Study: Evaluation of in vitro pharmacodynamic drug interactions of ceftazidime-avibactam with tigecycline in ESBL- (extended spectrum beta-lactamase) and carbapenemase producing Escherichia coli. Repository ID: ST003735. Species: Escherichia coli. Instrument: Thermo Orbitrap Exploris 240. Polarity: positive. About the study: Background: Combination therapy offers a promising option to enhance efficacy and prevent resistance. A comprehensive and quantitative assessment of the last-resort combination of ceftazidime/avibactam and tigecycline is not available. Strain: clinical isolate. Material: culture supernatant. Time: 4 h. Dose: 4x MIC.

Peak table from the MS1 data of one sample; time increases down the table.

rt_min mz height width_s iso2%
5.19 371.239 2.4e6 11 -
5.19 646.391 2.3e6 7 -
5.19 440.250 1.6e6 14 -
5.19 397.255 1.1e6 10 -
5.19 117.102 9.7e5 8 -
5.19 708.428 9.0e5 17 -
5.19 277.085 7.4e5 10 -
5.19 265.112 6.5e5 11 -
5.19 577.370 6.3e5 6 -
5.20 118.086 4.1e6 14 -
5.20 259.144 2.2e6 8 -
5.20 304.300 1.9e6 35 -
5.20 181.097 1.0e6 12 -
5.20 625.337 1.0e6 9 -
5.20 579.299 8.1e5 7 -
5.20 243.116 7.9e5 6 -
5.22 240.145 2.9e6 8 -
5.22 299.233 1.3e6 33 -
5.23 649.391 1.0e6 9 -
5.25 593.365 4.5e6 9 -
5.25 686.422 2.9e6 7 -
5.25 635.375 1.6e6 9 -
5.25 276.162 1.4e6 6 -
5.25 277.168 1.3e6 6 -
5.25 398.169 8.3e5 10 -
5.25 664.402 7.7e5 19 -
5.25 545.311 6.4e5 8 -
5.27 358.119 3.8e6 8 11
5.27 120.065 2.1e6 106 -
5.27 548.311 1.4e6 8 -
5.27 256.097 1.2e6 12 -
5.28 360.213 7.4e6 14 -
5.28 69.070 3.0e6 9 -
5.28 217.137 2.9e6 8 -
5.28 449.216 2.6e6 19 -
5.28 525.302 2.2e6 19 -
5.28 245.132 2.0e6 8 -
5.28 547.327 1.9e6 9 -
5.28 534.295 1.9e6 7 -
5.28 342.146 1.7e6 9 -
